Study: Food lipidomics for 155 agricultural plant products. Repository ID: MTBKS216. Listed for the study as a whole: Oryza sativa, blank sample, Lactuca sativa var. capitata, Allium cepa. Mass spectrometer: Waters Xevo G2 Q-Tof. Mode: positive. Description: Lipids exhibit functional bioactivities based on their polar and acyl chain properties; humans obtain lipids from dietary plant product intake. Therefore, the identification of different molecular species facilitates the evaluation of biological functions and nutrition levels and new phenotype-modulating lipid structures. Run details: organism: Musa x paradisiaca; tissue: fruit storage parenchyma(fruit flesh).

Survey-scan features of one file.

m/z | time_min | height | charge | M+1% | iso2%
714.5060 | 2.88 | 3.2e2 | - | - | -
510.3552 | 2.88 | 3.7e2 | - | - | -
251.1833 | 2.88 | 3.6e2 | - | - | -
690.5086 | 2.89 | 3.5e2 | - | - | -
139.0501 | 2.89 | 3.0e2 | - | - | -
690.4992 | 2.89 | 4.6e2 | - | - | -
692.5338 | 2.89 | 4.2e2 | - | - | -
207.1593 | 2.89 | 3.6e2 | - | - | -
149.0178 | 2.90 | 5.5e2 | - | - | -
169.1290 | 2.90 | 5.1e2 | - | - | -
171.1507 | 2.91 | 6.5e2 | - | - | -
279.1578 | 2.91 | 5.1e2 | - | - | -
129.1050 | 2.91 | 3.9e2 | - | - | -
167.0325 | 2.91 | 3.5e2 | - | - | -
392.2871 | 2.92 | 4.6e2 | - | - | -
170.1217 | 2.93 | 5.5e2 | - | - | -
139.0433 | 2.93 | 3.4e2 | - | - | -
190.9592 | 2.94 | 9.4e2 | - | - | -
796.5412 | 2.94 | 4.6e2 | - | - | -
151.1267 | 2.94 | 3.8e2 | - | - | -
169.1324 | 2.94 | 3.3e2 | - | - | -
301.2137 | 2.94 | 3.1e2 | - | - | -
251.1857 | 2.94 | 3.0e2 | - | - | -
147.9293 | 2.95 | 1.0e3 | - | - | -
171.1364 | 2.95 | 3.3e2 | - | - | -
183.1485 | 2.95 | 3.3e2 | - | - | -
794.5306 | 2.96 | 6.3e2 | - | - | -
207.0996 | 2.96 | 5.8e2 | - | - | -
690.4821 | 2.96 | 5.2e2 | - | - | -
300.2920 | 2.97 | 3.1e2 | - | - | -
341.3009 | 2.97 | 2.9e2 | - | - | -
401.3404 | 2.98 | 5.4e2 | - | - | -
566.3778 | 2.98 | 9.0e2 | - | - | -
169.1361 | 2.99 | 4.0e2 | - | - | -
382.3645 | 2.99 | 4.0e2 | - | - | -
199.1717 | 2.99 | 3.0e2 | - | - | -
691.4906 | 2.99 | 3.0e2 | - | - | -
578.4377 | 3.00 | 9.4e2 | - | - | -
584.3965 | 3.00 | 6.9e2 | - | - | -
139.1252 | 3.00 | 4.8e2 | - | - | -
592.4616 | 3.00 | 2.9e2 | - | - | -
125.1089 | 3.01 | 3.5e2 | - | - | -
169.1321 | 3.01 | 4.8e2 | - | - | -
207.1615 | 3.02 | 4.9e2 | - | - | -
796.5450 | 3.02 | 3.3e2 | - | - | -
566.3848 | 3.03 | 7.6e2 | - | - | -
150.0290 | 3.03 | 4.1e2 | - | - | -
167.1049 | 3.03 | 3.7e2 | - | - | -
139.1229 | 3.03 | 3.0e2 | - | - | -
219.1688 | 3.03 | 2.9e2 | - | - | -
690.4798 | 3.03 | 2.9e2 | - | - | -
129.1092 | 3.03 | 2.8e2 | - | - | -
226.1886 | 3.04 | 3.6e2 | - | - | -
170.1229 | 3.05 | 4.0e2 | - | - | -
170.1305 | 3.06 | 8.8e2 | - | - | -
155.1127 | 3.07 | 4.3e2 | - | - | -
113.1336 | 3.08 | 5.0e2 | - | - | -
449.3295 | 3.10 | 9.1e2 | - | - | -
429.2429 | 3.10 | 6.8e2 | - | - | -
423.3282 | 3.10 | 5.4e2 | - | - | -
171.1542 | 3.10 | 5.1e2 | - | - | -
803.5486 | 3.10 | 4.4e2 | - | - | -
423.3360 | 3.11 | 6.1e2 | - | - | -
478.3577 | 3.11 | 3.9e2 | - | - | -
394.3001 | 3.11 | 3.0e2 | - | - | -
422.3226 | 3.13 | 7.5e2 | - | - | -
449.3476 | 3.13 | 7.4e2 | - | - | -
698.4763 | 3.14 | 7.1e2 | - | - | -
736.4844 | 3.14 | 6.3e2 | 1 | 50 | -
397.2926 | 3.14 | 3.7e2 | - | - | -
797.5434 | 3.14 | 3.5e2 | - | - | -
393.2828 | 3.15 | 1.0e3 | - | - | -
261.1526 | 3.15 | 7.5e2 | - | - | -
772.5421 | 3.15 | 5.9e2 | - | - | -
199.1744 | 3.15 | 3.0e2 | - | - | -
987.6746 | 3.15 | 2.9e2 | - | - | -
594.4723 | 3.16 | 5.5e2 | - | - | -
524.3940 | 3.16 | 3.2e2 | - | - | -
301.2434 | 3.16 | 3.2e2 | - | - | -
690.5005 | 3.16 | 2.9e2 | - | - | -
606.4700 | 3.17 | 6.7e2 | - | - | -
301.2356 | 3.17 | 4.2e2 | - | - | -
301.2140 | 3.17 | 4.0e2 | - | - | -
427.3570 | 3.17 | 3.9e2 | - | - | -
207.1627 | 3.17 | 3.6e2 | - | - | -
129.1030 | 3.17 | 3.2e2 | - | - | -
436.3371 | 3.18 | 5.8e2 | - | - | -
297.2619 | 3.18 | 4.2e2 | - | - | -
796.5488 | 3.19 | 6.0e2 | - | - | -
788.5260 | 3.19 | 4.2e2 | - | - | -
414.2567 | 3.20 | 3.0e2 | - | - | -
607.4766 | 3.20 | 5.2e2 | - | - | -
129.1062 | 3.20 | 5.1e2 | - | - | -
207.1020 | 3.20 | 4.8e2 | - | - | -
774.5416 | 3.20 | 4.6e2 | - | - | -
188.9517 | 3.20 | 4.6e2 | - | - | -
774.5680 | 3.20 | 2.9e2 | - | - | -
149.9315 | 3.21 | 8.1e2 | - | - | -
566.3638 | 3.21 | 4.8e2 | - | - | -
856.4994 | 3.21 | 4.1e2 | - | - | -
155.1213 | 3.21 | 4.0e2 | - | - | -
423.3261 | 3.21 | 3.0e2 | - | - | -
190.9592 | 3.21 | 8.3e2 | - | - | -
372.3101 | 3.21 | 3.9e2 | - | - | -
205.1277 | 3.21 | 2.8e2 | - | - | -
170.1316 | 3.22 | 9.7e2 | - | - | -
872.5076 | 3.22 | 4.5e2 | - | - | -
129.1010 | 3.22 | 4.2e2 | - | - | -
797.5534 | 3.22 | 3.0e2 | - | - | -
413.2678 | 3.23 | 6.7e2 | - | - | -
209.0778 | 3.23 | 4.8e2 | - | - | -
595.4637 | 3.23 | 4.6e2 | - | - | -
393.2985 | 3.23 | 4.5e2 | - | - | -
183.1482 | 3.23 | 3.5e2 | - | - | -
128.1091 | 3.24 | 4.1e2 | - | - | -
448.3753 | 3.24 | 4.9e2 | - | - | -
207.1592 | 3.24 | 4.1e2 | - | - | -
601.3772 | 3.24 | 3.8e2 | - | - | -
256.2270 | 3.24 | 3.3e2 | - | - | -
241.2077 | 3.24 | 4.2e2 | - | - | -
450.3543 | 3.25 | 6.2e2 | - | - | -
413.3586 | 3.25 | 4.1e2 | - | - | -
714.5079 | 3.25 | 3.8e2 | - | - | -
1147.8323 | 3.25 | 1.1e3 | 1 | 86 | -
622.4979 | 3.25 | 5.6e2 | - | - | -
393.2895 | 3.25 | 3.7e2 | - | - | -
926.5851 | 3.25 | 2.8e2 | - | - | -
279.1599 | 3.26 | 1.1e3 | - | - | -
171.1479 | 3.26 | 7.0e2 | - | - | -
775.5584 | 3.26 | 5.8e2 | - | - | -
601.3864 | 3.26 | 3.9e2 | - | - | -
724.4728 | 3.27 | 5.8e2 | - | - | -
430.3754 | 3.27 | 4.4e2 | - | - | -
1142.8777 | 3.27 | 2.9e2 | 1 | 65 | -
301.2050 | 3.27 | 3.0e2 | - | - | -
594.4697 | 3.28 | 8.7e2 | - | - | -
790.5549 | 3.28 | 4.3e2 | - | - | -
436.3402 | 3.28 | 3.0e2 | - | - | -
545.4464 | 3.28 | 2.9e2 | - | - | -
1159.8431 | 3.28 | 8.7e2 | 1 | 95 | 54
634.4967 | 3.28 | 4.6e2 | - | - | -
219.1703 | 3.29 | 3.4e2 | - | - | -
538.3925 | 3.29 | 4.9e2 | - | - | -
423.3333 | 3.29 | 4.7e2 | - | - | -
774.5648 | 3.29 | 7.0e2 | - | - | -
1172.8400 | 3.29 | 6.3e2 | 1 | 43 | -
169.1348 | 3.29 | 5.3e2 | - | - | -
822.4930 | 3.29 | 4.5e2 | - | - | -
582.4785 | 3.29 | 3.8e2 | - | - | -
400.4101 | 3.29 | 3.5e2 | - | - | -
798.5597 | 3.29 | 3.4e2 | - | - | -
149.9329 | 3.30 | 9.6e2 | - | - | -
1159.8118 | 3.30 | 9.2e2 | - | - | -
724.4915 | 3.30 | 3.0e2 | - | - | -
690.5162 | 3.30 | 6.7e2 | - | - | -
620.4909 | 3.30 | 3.2e2 | - | - | -
724.5075 | 3.30 | 2.9e2 | - | - | -
606.4656 | 3.31 | 9.7e2 | - | - | -
301.2183 | 3.31 | 3.1e2 | - | - | -
760.4802 | 3.31 | 2.8e2 | - | - | -
586.4177 | 3.32 | 3.6e2 | - | - | -
760.4919 | 3.32 | 2.9e2 | - | - | -
170.1322 | 3.32 | 7.5e2 | - | - | -
371.3237 | 3.32 | 4.1e2 | - | - | -
413.2592 | 3.32 | 3.5e2 | - | - | -
209.0823 | 3.33 | 4.3e2 | - | - | -
611.4253 | 3.33 | 3.3e2 | - | - | -
321.3161 | 3.34 | 9.9e2 | - | - | -
169.1315 | 3.34 | 4.7e2 | - | - | -
360.3222 | 3.34 | 4.6e2 | - | - | -
774.5441 | 3.35 | 4.0e2 | - | - | -
773.5534 | 3.35 | 3.4e2 | - | - | -
708.4672 | 3.36 | 6.0e2 | - | - | -
415.3535 | 3.36 | 4.4e2 | - | - | -
171.1522 | 3.37 | 6.6e2 | - | - | -
701.5042 | 3.37 | 6.1e2 | - | - | -
798.5728 | 3.37 | 3.9e2 | - | - | -
615.4048 | 3.39 | 8.8e2 | - | - | -
609.4977 | 3.40 | 7.5e2 | - | - | -
857.5223 | 3.40 | 4.3e2 | - | - | -
427.3552 | 3.40 | 3.8e2 | - | - | -
636.5145 | 3.41 | 4.4e2 | - | - | -
280.1654 | 3.41 | 2.8e2 | - | - | -
478.3548 | 3.41 | 2.8e2 | - | - | -
830.4852 | 3.43 | 4.0e2 | - | - | -
616.4109 | 3.43 | 4.0e2 | - | - | -
183.1456 | 3.43 | 3.4e2 | - | - | -
602.4314 | 3.43 | 2.7e2 | - | - | -
622.5150 | 3.44 | 4.0e2 | - | - | -
420.3128 | 3.45 | 7.9e2 | - | - | -
171.1503 | 3.45 | 7.5e2 | - | - | -
548.4872 | 3.45 | 3.0e2 | - | - | -
338.2795 | 3.45 | 3.1e2 | - | - | -
450.3547 | 3.46 | 4.3e2 | - | - | -
450.3975 | 3.46 | 4.3e2 | - | - | -
149.9310 | 3.46 | 8.4e2 | - | - | -
727.5068 | 3.46 | 6.0e2 | 1 | 33 | -
690.4900 | 3.46 | 3.6e2 | - | - | -
796.5275 | 3.46 | 5.2e2 | - | - | -
128.1084 | 3.46 | 3.4e2 | - | - | -
170.1308 | 3.47 | 1.1e3 | - | - | -
190.9579 | 3.47 | 1.1e3 | - | - | -
552.4215 | 3.47 | 8.3e2 | - | - | -
414.4394 | 3.47 | 3.5e2 | - | - | -
371.3138 | 3.47 | 3.2e2 | - | - | -
750.4922 | 3.47 | 7.3e2 | - | - | -
688.5105 | 3.47 | 5.4e2 | - | - | -
690.5127 | 3.47 | 4.9e2 | - | - | -
209.0840 | 3.47 | 3.7e2 | - | - | -
800.5662 | 3.47 | 3.2e2 | - | - | -
488.3969 | 3.48 | 4.5e2 | - | - | -
188.9581 | 3.48 | 1.0e3 | - | - | -
427.3647 | 3.48 | 3.0e2 | - | - | -
392.2932 | 3.49 | 1.1e3 | 1 | 25 | -
167.0329 | 3.49 | 6.7e2 | - | - | -
315.2541 | 3.49 | 4.0e2 | - | - | -
798.5572 | 3.49 | 4.1e2 | - | - | -
762.4979 | 3.49 | 3.1e2 | - | - | -
765.5425 | 3.49 | 3.1e2 | - | - | -
806.5534 | 3.50 | 3.8e2 | - | - | -
904.5772 | 3.50 | 3.7e2 | - | - | -
772.5455 | 3.51 | 7.2e2 | - | - | -
806.5394 | 3.51 | 3.9e2 | - | - | -
714.5049 | 3.52 | 7.5e2 | - | - | -
758.5618 | 3.52 | 5.4e2 | - | - | -
776.5324 | 3.52 | 5.3e2 | - | - | -
149.9229 | 3.52 | 4.0e2 | - | - | -
209.0797 | 3.52 | 2.7e2 | - | - | -
445.3650 | 3.56 | 9.6e2 | - | - | -
774.5685 | 3.56 | 6.2e2 | - | - | -
766.5178 | 3.56 | 4.5e2 | - | - | -
700.4902 | 3.59 | 4.9e2 | - | - | -
183.1491 | 3.59 | 3.8e2 | - | - | -
800.5387 | 3.61 | 5.2e2 | - | - | -
837.6182 | 3.61 | 4.9e2 | - | - | -
905.5865 | 3.61 | 4.0e2 | - | - | -
690.4988 | 3.63 | 5.0e2 | - | - | -
800.5960 | 3.63 | 2.9e2 | - | - | -
588.4615 | 3.65 | 1.1e3 | - | - | -
782.5513 | 3.65 | 9.7e2 | - | - | -
751.5183 | 3.65 | 4.3e2 | - | - | -
566.4252 | 3.66 | 9.4e2 | - | - | -
587.4669 | 3.68 | 9.0e2 | - | - | -
566.3837 | 3.68 | 5.6e2 | - | - | -
739.5305 | 3.68 | 3.2e2 | - | - | -
597.4764 | 3.70 | 5.6e2 | - | - | -
864.5590 | 3.70 | 3.3e2 | - | - | -
419.3077 | 3.74 | 2.8e2 | - | - | -
450.3546 | 3.74 | 2.8e2 | - | - | -
171.1455 | 3.76 | 8.4e2 | - | - | -
590.4705 | 3.79 | 9.4e2 | - | - | -
335.2600 | 3.79 | 5.6e2 | - | - | -
149.0232 | 3.82 | 9.8e2 | - | - | -
1561.1003 | 3.82 | 9.0e2 | - | - | -
167.0351 | 3.82 | 7.8e2 | - | - | -
392.2800 | 3.82 | 6.7e2 | - | - | -
188.9569 | 3.85 | 7.2e2 | - | - | -
1467.0213 | 3.85 | 3.5e2 | - | - | -
773.5443 | 3.88 | 5.8e2 | 1 | 70 | -
169.1336 | 3.88 | 5.5e2 | - | - | -
1468.0390 | 3.88 | 5.1e2 | - | - | -
1493.0501 | 3.97 | 8.4e2 | 1 | 104 | -
719.5457 | 3.97 | 6.0e2 | - | - | -
798.5901 | 4.01 | 3.4e2 | - | - | -
599.4790 | 4.01 | 3.1e2 | - | - | -
184.0724 | 4.05 | 7.2e2 | - | - | -
430.3833 | 4.05 | 3.8e2 | - | - | -
804.5510 | 4.08 | 4.7e2 | - | - | -
279.1618 | 4.12 | 4.3e2 | - | - | -
974.6901 | 4.12 | 3.8e2 | - | - | -
601.5131 | 4.15 | 6.4e2 | - | - | -
791.5102 | 4.15 | 3.3e2 | - | - | -
575.5128 | 4.18 | 7.0e2 | - | - | -
720.5559 | 4.18 | 2.8e2 | - | - | -
1541.1420 | 4.22 | 7.9e2 | - | - | -
818.6265 | 4.22 | 7.4e2 | - | - | -
604.4905 | 4.22 | 3.5e2 | - | - | -
788.5646 | 4.26 | 8.1e2 | - | - | -
817.6525 | 4.26 | 7.7e2 | - | - | -
950.6404 | 4.26 | 4.4e2 | - | - | -
747.5597 | 4.28 | 9.9e2 | 1 | 45 | -
843.6417 | 4.28 | 8.8e2 | - | - | -
577.5065 | 4.28 | 5.3e2 | - | - | -
746.5393 | 4.31 | 9.4e2 | - | - | -
339.2900 | 4.31 | 3.7e2 | - | - | -
139.1193 | 4.31 | 3.3e2 | - | - | -
613.4922 | 4.34 | 9.5e2 | - | - | -
779.5518 | 4.34 | 7.2e2 | - | - | -
427.3763 | 4.34 | 6.2e2 | - | - | -
171.1431 | 4.34 | 4.1e2 | - | - | -
692.5332 | 4.37 | 3.4e2 | - | - | -
593.5112 | 4.40 | 8.7e2 | - | - | -
190.9558 | 4.42 | 8.9e2 | - | - | -
171.1544 | 4.42 | 4.4e2 | - | - | -
1004.7127 | 4.42 | 2.8e2 | - | - | -
619.5242 | 4.46 | 1.0e3 | - | - | -
826.6395 | 4.46 | 6.6e2 | - | - | -
740.5123 | 4.46 | 6.4e2 | - | - | -
620.5418 | 4.46 | 5.5e2 | - | - | -
149.0207 | 4.48 | 6.8e2 | - | - | -
872.6586 | 4.48 | 3.4e2 | - | - | -
816.6293 | 4.51 | 7.1e2 | - | - | -
828.6519 | 4.51 | 6.8e2 | - | - | -
301.2136 | 4.51 | 3.5e2 | - | - | -
808.5865 | 4.54 | 9.3e2 | - | - | -
128.1096 | 4.54 | 6.7e2 | - | - | -
167.0342 | 4.54 | 6.4e2 | - | - | -
675.5822 | 4.57 | 6.0e2 | - | - | -
885.4474 | 4.57 | 3.7e2 | - | - | -
715.5295 | 4.57 | 3.4e2 | - | - | -
427.3908 | 4.57 | 2.9e2 | - | - | -
171.1488 | 4.59 | 6.7e2 | - | - | -
748.5999 | 4.59 | 5.8e2 | - | - | -
702.5641 | 4.59 | 3.9e2 | - | - | -
638.4930 | 4.59 | 3.8e2 | - | - | -
688.4811 | 4.59 | 2.8e2 | - | - | -
994.6538 | 4.61 | 6.7e2 | - | - | -
673.5456 | 4.61 | 5.2e2 | - | - | -
646.5327 | 4.62 | 1.0e3 | - | - | -
732.5436 | 4.62 | 9.6e2 | - | - | -
392.2775 | 4.62 | 6.3e2 | - | - | -
219.1721 | 4.62 | 4.2e2 | - | - | -
647.5514 | 4.62 | 3.9e2 | - | - | -
190.9642 | 4.62 | 3.6e2 | - | - | -
715.5017 | 4.62 | 3.5e2 | - | - | -
114.0902 | 4.63 | 3.0e2 | - | - | -
818.6122 | 4.65 | 1.0e3 | - | - | -
610.5805 | 4.66 | 9.5e2 | - | - | -
789.6316 | 4.66 | 4.1e2 | - | - | -
778.5422 | 4.68 | 7.2e2 | - | - | -
732.5672 | 4.68 | 5.2e2 | - | - | -
734.5810 | 4.68 | 4.2e2 | - | - | -
692.5255 | 4.68 | 4.0e2 | - | - | -
301.2208 | 4.68 | 3.5e2 | - | - | -
734.5605 | 4.71 | 5.2e2 | - | - | -
760.4890 | 4.73 | 3.3e2 | - | - | -
842.5882 | 4.74 | 9.2e2 | - | - | -
798.5959 | 4.74 | 5.3e2 | - | - | -
430.3848 | 4.74 | 4.0e2 | - | - | -
692.5084 | 4.74 | 2.8e2 | - | - | -
690.5105 | 4.76 | 9.5e2 | - | - | -
814.6387 | 4.76 | 3.0e2 | - | - | -
724.6145 | 4.77 | 8.6e2 | - | - | -
697.3952 | 4.77 | 8.0e2 | - | - | -
624.5520 | 4.77 | 5.3e2 | - | - | -
207.1591 | 4.77 | 3.8e2 | - | - | -
843.6112 | 4.77 | 3.5e2 | - | - | -
715.5170 | 4.77 | 2.8e2 | - | - | -
724.5989 | 4.80 | 9.3e2 | - | - | -
778.5289 | 4.80 | 5.6e2 | 1 | 54 | -
631.4493 | 4.80 | 3.4e2 | - | - | -
699.3945 | 4.81 | 7.1e2 | - | - | -
199.1698 | 4.81 | 4.7e2 | - | - | -
142.1191 | 4.81 | 3.2e2 | - | - | -
714.5108 | 4.82 | 9.4e2 | - | - | -
171.1493 | 4.82 | 8.4e2 | - | - | -
772.6042 | 4.82 | 3.9e2 | - | - | -
838.6388 | 4.82 | 3.7e2 | - | - | -
682.5631 | 4.82 | 3.6e2 | - | - | -
1229.9922 | 4.82 | 3.4e2 | - | - | -
680.5697 | 4.82 | 3.1e2 | - | - | -
640.5046 | 4.84 | 8.7e2 | - | - | -
430.3782 | 4.84 | 7.4e2 | - | - | -
337.2790 | 4.84 | 5.2e2 | - | - | -
801.6291 | 4.84 | 3.6e2 | - | - | -
842.6384 | 4.84 | 2.9e2 | - | - | -
842.5986 | 4.85 | 6.9e2 | - | - | -
575.5073 | 4.85 | 5.4e2 | - | - | -
655.4883 | 4.85 | 5.2e2 | 1 | 48 | -
279.1647 | 4.85 | 3.6e2 | - | - | -
800.6376 | 4.86 | 5.5e2 | - | - | -
715.4978 | 4.86 | 5.5e2 | - | - | -
705.5864 | 4.86 | 5.4e2 | - | - | -
704.5677 | 4.86 | 3.9e2 | - | - | -
763.5996 | 4.86 | 2.8e2 | - | - | -
778.6373 | 4.87 | 5.0e2 | - | - | -
691.5296 | 4.87 | 3.3e2 | - | - | -
648.5594 | 4.88 | 1.1e3 | - | - | -
708.5768 | 4.88 | 4.4e2 | - | - | -
1195.8244 | 4.89 | 9.9e2 | 1 | 51 | -
640.4929 | 4.89 | 9.6e2 | - | - | -
789.6118 | 4.89 | 8.1e2 | - | - | -
663.5726 | 4.89 | 5.2e2 | - | - | -
1196.8099 | 4.89 | 3.7e2 | - | - | -
650.5892 | 4.90 | 8.0e2 | - | - | -
599.4923 | 4.90 | 1.1e3 | - | - | -
156.1381 | 4.90 | 8.8e2 | - | - | -
800.6149 | 4.90 | 7.4e2 | - | - | -
990.7336 | 4.90 | 4.4e2 | - | - | -
338.3367 | 4.90 | 3.5e2 | - | - | -
612.1845 | 4.91 | 6.9e2 | 1 | 49 | -
279.1560 | 4.91 | 6.0e2 | - | - | -
628.5856 | 4.91 | 4.8e2 | - | - | -
128.1049 | 4.91 | 3.3e2 | - | - | -
637.5526 | 4.91 | 3.2e2 | - | - | -
814.6159 | 4.91 | 6.6e2 | - | - | -
675.5464 | 4.91 | 6.3e2 | - | - | -
732.5593 | 4.91 | 4.8e2 | - | - | -
650.5634 | 4.91 | 4.7e2 | - | - | -
746.5537 | 4.91 | 3.9e2 | - | - | -
